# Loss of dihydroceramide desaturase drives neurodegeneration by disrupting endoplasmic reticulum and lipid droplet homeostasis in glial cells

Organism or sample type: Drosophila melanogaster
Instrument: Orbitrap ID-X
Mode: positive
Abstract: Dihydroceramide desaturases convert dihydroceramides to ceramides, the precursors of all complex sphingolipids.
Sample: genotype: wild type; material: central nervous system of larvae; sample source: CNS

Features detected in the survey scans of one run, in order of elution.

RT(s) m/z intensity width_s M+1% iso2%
892 843.448 9.1e4 6 44 -
892 798.459 7.9e4 6 41 -
892 752.462 6.3e4 6 - -
892 950.400 5.9e4 6 52 -
892 724.506 5.3e4 16 - -
892 820.525 5.2e4 13 - -
892 1471.969 4.9e4 3 72 -
892 1394.993 4.5e4 4 - -
892 957.419 4.5e4 5 - -
892 912.452 2.5e5 6 - -
892 801.611 2.0e5 6 52 -
893 934.434 1.5e5 8 52 13
893 978.398 4.4e4 8 43 -
893 826.607 1.9e5 7 56 17
893 1496.068 1.9e5 6 72 35
893 576.450 1.1e5 3 - -
893 820.441 6.1e4 6 - -
893 826.458 4.7e4 7 50 -
893 766.534 4.7e4 7 47 -
893 782.624 4.3e4 10 - -
894 840.622 1.6e5 7 64 22
894 883.690 4.3e4 13 - -
894 956.416 9.0e4 7 - -
894 782.526 7.8e4 7 - -
895 981.518 8.8e4 6 - -
895 806.558 1.0e5 12 24 -
897 790.559 2.3e5 5 - -
897 1034.797 1.3e5 7 67 22
897 517.903 1.2e5 6 - -
897 889.529 1.0e5 7 52 -
897 1002.497 7.4e4 7 74 -
897 782.612 6.7e4 3 - -
897 872.538 6.1e4 9 - -
897 818.590 4.6e4 5 - -
897 1024.479 4.3e4 4 55 -
897 980.515 1.3e5 9 - -
897 1061.807 5.8e4 2 - -
897 795.514 5.8e4 5 65 -
898 791.562 1.2e5 5 - -
898 448.291 8.2e4 30 - -
898 518.404 7.8e4 7 - -
898 374.917 4.9e4 13 - -
900 831.586 1.2e5 7 - -
900 766.523 1.2e5 7 46 14
900 220.935 1.9e5 14 - -
900 255.945 5.6e4 14 - -
901 794.614 3.3e5 5 46 14
901 752.603 2.2e5 5 52 15
901 830.492 1.9e5 6 43 19
901 418.881 1.2e5 10 - -
901 902.692 9.6e4 6 71 29
901 396.899 9.5e4 10 - -
901 984.473 8.3e4 7 65 16
901 832.589 7.5e4 6 24 -
901 1006.455 6.7e4 5 68 -
901 962.491 6.6e4 6 - -
901 794.650 5.7e4 5 57 -
901 327.895 5.1e4 8 - -
901 264.899 4.9e4 10 - -
901 824.476 4.4e4 6 68 -
901 677.494 7.2e4 7 - -
902 392.331 2.7e5 6 40 5
902 676.491 2.1e5 6 - -
902 242.917 1.6e5 10 - -
902 440.863 7.5e4 9 - -
902 729.526 7.2e4 11 - -
902 352.935 6.0e4 16 - -
902 462.845 5.5e4 7 - -
902 552.462 4.4e4 5 - -
903 592.494 9.2e4 5 34 -
903 564.462 6.0e4 7 45 -
903 470.420 5.8e4 15 - -
903 957.419 5.0e4 5 29 -
905 956.416 1.4e5 4 - -
905 843.448 1.3e5 5 35 -
905 210.134 1.1e5 19 - -
905 820.441 1.1e5 8 45 -
905 774.528 1.0e5 6 57 -
905 950.400 9.4e4 5 47 -
905 928.419 9.3e4 5 32 -
905 274.274 8.1e4 20 - -
905 1192.209 6.5e4 3 - -
905 972.382 5.9e4 3 - -
905 512.504 5.8e4 25 - -
905 978.398 5.1e4 4 - -
905 775.448 4.6e4 4 - -
905 636.592 4.5e4 11 - -
905 1465.953 4.4e4 6 - -
905 934.434 1.8e5 10 74 -
905 578.472 9.3e4 2 - -
905 688.491 8.9e4 2 - -
905 1496.067 6.2e4 3 - -
905 714.458 5.9e4 5 46 -
905 837.431 5.5e4 8 - -
905 840.622 5.5e4 4 55 -
905 502.316 4.4e4 32 - -
905 800.590 4.4e4 5 - -
905 1471.969 1.2e5 5 89 -
905 826.606 1.1e5 5 46 -
905 739.498 6.3e4 6 - -
905 709.547 6.0e4 5 - -
905 1088.415 5.3e4 5 - -
906 715.540 7.3e4 3 - -
906 774.444 5.3e4 8 - -
906 935.528 4.3e4 7 - -
906 772.559 5.9e4 5 40 -
907 890.470 2.7e5 8 - -
907 759.564 2.7e5 5 38 10
907 660.519 2.1e5 5 - -
907 913.455 1.8e5 9 29 -
907 798.459 1.6e5 7 39 -
907 728.520 1.5e5 6 - -
907 787.596 1.3e5 4 38 -
907 750.575 1.2e5 5 44 -
907 688.551 1.1e5 6 42 -
907 758.543 1.1e5 5 53 22
907 1420.036 8.1e4 5 91 46
907 1451.490 7.6e4 3 - -
907 1181.720 6.8e4 5 30 -
907 1193.212 6.4e4 3 - -
907 730.597 6.1e4 4 38 -
907 461.273 5.6e4 6 - -
907 1091.232 5.2e4 4 - -
907 1469.461 4.5e4 2 - -
907 788.430 4.5e4 4 - -
907 1090.229 4.6e4 5 - -
907 764.591 6.4e4 6 - -
908 661.523 8.0e4 6 - -
908 806.569 1.1e5 5 66 -
908 659.485 5.2e4 6 - -
908 752.462 2.1e5 6 46 -
908 891.474 1.6e5 7 51 -
908 1473.975 1.1e5 2 48 -
908 1450.488 1.1e5 4 - -
908 682.561 1.1e5 7 41 -
908 1192.711 9.5e4 2 - -
908 826.458 8.8e4 8 - -
908 821.466 8.2e4 10 - -
908 760.477 8.1e4 7 - -
908 733.480 7.6e4 4 - -
908 1493.951 7.5e4 2 - -
908 815.449 6.9e4 9 42 -
908 1439.495 6.6e4 4 149 -
908 1090.730 6.5e4 5 - -
908 1452.996 6.4e4 6 - -
908 1182.222 6.0e4 2 - -
908 719.586 5.6e4 4 - -
908 1089.419 5.4e4 2 - -
908 1463.495 5.4e4 2 - -
908 814.607 5.2e4 5 - -
908 1211.184 5.1e4 2 - -
908 1460.980 5.1e4 2 121 -
908 1200.192 4.7e4 2 87 -
910 718.583 7.2e4 7 - -
910 1454.020 2.8e5 5 88 45
910 862.625 5.5e4 5 40 -
911 1476.002 7.7e4 6 127 63
911 645.476 6.8e4 6 82 -
911 740.562 6.7e4 7 - -
911 530.454 4.5e4 4 - -
912 1200.832 4.7e4 5 70 -
912 928.708 7.2e4 5 64 -
912 1289.944 4.7e4 5 77 35
912 496.421 4.5e4 10 25 -
912 846.456 4.9e4 13 - -
913 886.513 6.3e4 7 78 31
914 220.935 1.4e5 7 - -
914 960.450 1.2e5 8 41 13
914 242.917 9.7e4 6 - -
914 869.464 8.2e4 7 47 -
914 418.881 7.3e4 5 - -
914 720.538 5.0e4 3 44 -
914 1004.414 4.5e4 6 40 -
914 858.482 4.4e4 7 70 -
914 716.229 1.2e5 5 50 36
914 982.431 8.0e4 7 - -
914 396.899 7.7e4 6 - -
914 928.560 7.0e4 5 68 -
914 440.863 5.6e4 4 - -
915 858.666 2.3e5 5 55 19
915 754.561 7.3e4 4 56 -
915 725.510 4.9e4 5 49 -
916 782.592 1.5e5 5 59 -
917 681.472 5.7e4 4 - -
917 739.525 5.3e4 5 - -
917 983.435 4.5e4 6 - -
918 1481.040 3.3e5 4 70 -
918 938.468 2.1e5 10 - -
918 841.642 1.9e5 7 65 -
918 953.484 1.1e5 8 - -
918 732.504 8.9e4 2 - -
918 1446.051 7.5e4 6 - -
918 800.460 7.0e4 4 - -
918 700.506 6.9e4 5 - -
918 1413.017 6.8e4 3 - -
918 1234.757 6.4e4 3 - -
918 744.534 5.7e4 2 - -
918 778.477 8.0e4 8 - -
918 599.503 2.4e5 6 - -
918 827.627 2.0e5 7 74 27
919 1480.035 2.9e5 5 - -
919 837.548 2.2e5 7 - -
919 882.606 1.3e5 6 - -
919 824.475 6.6e4 10 - -
919 732.635 5.9e4 6 - -
919 1132.776 5.1e4 3 - -
919 1113.803 5.0e4 3 - -
919 1494.049 2.6e5 5 96 49
919 816.506 1.6e5 7 - -
919 916.486 1.5e5 10 55 -
919 823.526 1.3e5 6 39 -
919 755.510 1.3e5 1 49 -
919 704.515 1.3e5 12 - -
919 1124.291 1.2e5 2 109 -
919 1120.809 1.2e5 5 74 -
919 1494.550 1.0e5 1 236 -
919 939.471 1.0e5 11 - -
919 860.534 9.6e4 6 - -
919 1483.045 7.0e4 3 - -
919 1140.271 5.7e4 3 - -
919 813.610 5.0e4 5 - -
919 1129.278 4.4e4 3 - -
919 1488.088 4.4e4 6 - -
920 755.037 2.6e5 6 - -
920 751.526 1.1e5 6 - -
920 1468.111 6.8e4 5 - -
920 909.521 6.6e4 6 - -
920 1135.785 5.8e4 4 - -
920 779.481 4.8e4 5 - -
920 1447.055 4.3e4 4 - -
920 577.519 2.0e5 8 51 18
920 732.503 1.6e5 5 - -
920 600.507 1.1e5 5 - -
920 1109.316 9.2e4 4 101 -
920 752.595 7.7e4 6 - -
920 1479.575 7.4e4 4 - -
920 778.618 7.1e4 6 - -
920 843.648 5.7e4 2 - -
920 1120.307 1.0e5 5 85 -
920 1487.083 8.4e4 5 - -
920 785.521 7.0e4 3 - -
921 736.565 2.4e5 8 20 -
921 834.677 1.8e5 6 27 -
921 859.530 1.7e5 7 - -
921 812.494 1.0e5 6 - -
921 988.621 5.0e4 3 - -
921 385.754 4.9e4 8 - -
921 838.552 1.1e5 6 41 -
921 822.523 2.4e5 8 - -
921 751.591 2.4e5 6 - -
921 1486.079 1.2e5 4 - -
921 1110.319 1.1e5 5 - -
921 733.606 9.8e4 8 - -
921 764.639 9.0e4 4 66 -
921 1208.790 7.0e4 3 - -
921 1223.766 6.8e4 4 - -
921 862.589 6.5e4 8 - -
921 1162.794 5.1e4 3 - -
921 786.021 4.8e4 4 - -
922 820.662 2.5e5 6 34 -
922 685.501 2.4e5 5 42 18
922 750.624 1.7e5 4 39 -
922 743.545 1.6e5 5 108 -
922 752.029 1.2e5 5 52 -
922 853.508 1.1e5 3 49 -
922 908.517 1.1e5 8 - -
922 817.509 9.6e4 7 - -
922 833.496 7.7e4 7 - -
922 974.462 7.5e4 6 - -
922 805.642 7.1e4 5 65 -
922 892.541 6.5e4 4 - -
922 756.040 6.4e4 2 - -
922 861.490 6.4e4 4 73 -
922 403.233 6.2e4 5 - -
922 656.401 5.4e4 3 - -
922 865.001 5.4e4 3 - -
922 968.448 5.1e4 9 - -
922 736.607 4.7e4 2 - -
922 952.481 2.2e5 7 - -
922 883.609 8.4e4 6 - -
922 1219.782 6.7e4 4 - -
922 946.465 6.7e4 7 56 -
922 690.507 5.8e4 7 - -
922 852.509 4.9e4 5 - -
922 1135.282 4.9e4 5 - -
922 901.482 4.9e4 6 - -
923 884.493 6.8e4 6 45 -
923 842.517 5.7e4 7 65 -
923 794.016 5.0e4 3 85 -
923 854.009 6.1e4 6 - -
923 813.497 5.6e4 7 - -
923 855.487 5.4e4 7 - -
923 975.466 4.4e4 5 - -
924 1210.811 4.5e4 5 82 -
925 1393.073 3.0e5 5 75 30
925 1415.055 1.0e5 5 88 54
925 1238.842 5.9e4 4 89 -
925 1402.044 4.8e4 8 - -
926 632.528 2.4e5 6 55 -
926 603.476 8.7e4 5 41 -
926 1148.756 5.5e4 2 - -
926 1401.042 5.1e4 6 - -
926 1060.273 4.3e4 5 118 -
927 1344.029 2.0e5 4 69 -
927 589.461 1.7e5 4 23 -
927 884.682 1.7e5 5 49 -
927 646.544 1.6e5 5 46 -
927 699.483 1.4e5 6 34 -
927 745.480 1.4e5 5 39 -
927 767.462 8.4e4 5 46 -
927 567.405 7.9e4 4 - -
927 733.518 6.1e4 7 - -
927 716.014 5.7e4 4 - -
927 784.452 4.5e4 6 51 -
927 208.181 4.5e4 4 - -
927 876.531 4.3e4 2 - -
927 643.517 1.9e5 7 - -
927 790.469 7.8e4 7 54 -
927 721.466 5.1e4 3 - -
927 859.473 2.7e5 6 41 -
927 748.633 1.8e5 7 62 12
927 881.455 1.3e5 6 62 20
927 837.492 1.3e5 6 68 -
927 903.437 8.7e4 6 56 -
927 1366.011 7.3e4 3 104 55
927 773.479 6.7e4 7 37 -
927 832.505 4.9e4 2 - -
927 897.422 4.8e4 6 53 -
927 662.564 4.7e4 5 - -
927 619.516 4.6e4 8 - -
928 762.648 1.9e5 5 42 -
928 1346.035 6.7e4 4 - -
928 837.620 5.6e4 6 - -
928 762.470 4.9e4 6 - -
928 875.440 4.6e4 6 43 -
930 758.528 1.6e5 2 - -
930 686.473 6.5e4 6 71 -
930 603.535 2.2e5 4 - -
930 1423.050 1.7e5 3 45 -
930 765.537 1.2e5 4 36 34
930 431.384 1.2e5 3 - -
930 1441.070 1.1e5 4 105 63
930 502.498 8.5e4 8 - -
930 763.584 7.8e4 2 - -
930 848.516 6.8e4 3 - -
930 523.472 6.7e4 4 - -
930 1493.123 6.5e4 3 - -
930 933.513 6.1e4 3 - -
930 226.180 6.0e4 2 - -
930 512.416 5.8e4 6 - -
930 729.022 4.6e4 3 - -
930 722.469 4.4e4 2 - -
931 863.564 1.8e5 4 - -
931 908.622 1.1e5 3 61 -
931 882.597 1.1e5 5 - -
931 886.549 9.0e4 4 - -
931 807.495 5.7e4 8 - -
931 627.216 5.2e4 7 - -
931 1445.030 4.3e4 4 122 -
931 904.591 6.7e4 5 - -
931 673.528 6.5e4 6 51 -
931 760.612 5.2e4 4 - -
931 1110.810 5.0e4 3 155 -
931 768.044 4.5e4 3 - -
932 680.582 9.9e4 5 62 -
932 615.459 5.2e4 5 - -
932 638.535 3.2e5 6 - -
932 532.411 1.9e5 2 - -
932 864.567 1.2e5 5 - -
932 578.522 1.1e5 3 - -
932 626.215 9.1e4 6 - -
932 604.538 8.5e4 5 - -
932 849.633 7.4e4 5 - -
932 553.390 6.9e4 10 - -
932 1149.846 6.6e4 2 - -
932 424.363 6.4e4 3 - -
932 749.545 5.2e4 3 - -
932 848.572 5.1e4 4 - -
932 551.504 4.9e4 3 - -
932 837.597 4.7e4 6 - -
932 910.628 4.4e4 3 - -
933 878.282 3.0e5 4 66 -
933 577.519 2.1e5 6 - -
933 877.261 2.0e5 3 - -
933 720.554 1.9e5 8 - -
933 639.539 1.7e5 4 32 -
933 644.524 1.5e5 5 - -
933 938.491 1.2e5 1 48 -
933 666.498 1.0e5 5 - -
933 847.569 9.2e4 5 - -
933 888.605 9.0e4 11 - -
933 339.345 7.6e4 1 - -
933 881.281 7.3e4 6 - -
933 1132.477 7.2e4 1 - -
933 1422.050 7.1e4 1 - -
933 880.618 7.1e4 1 - -
933 879.260 6.7e4 5 - -
933 771.064 6.5e4 1 - -
933 758.479 6.5e4 2 - -
933 804.489 6.4e4 4 - -
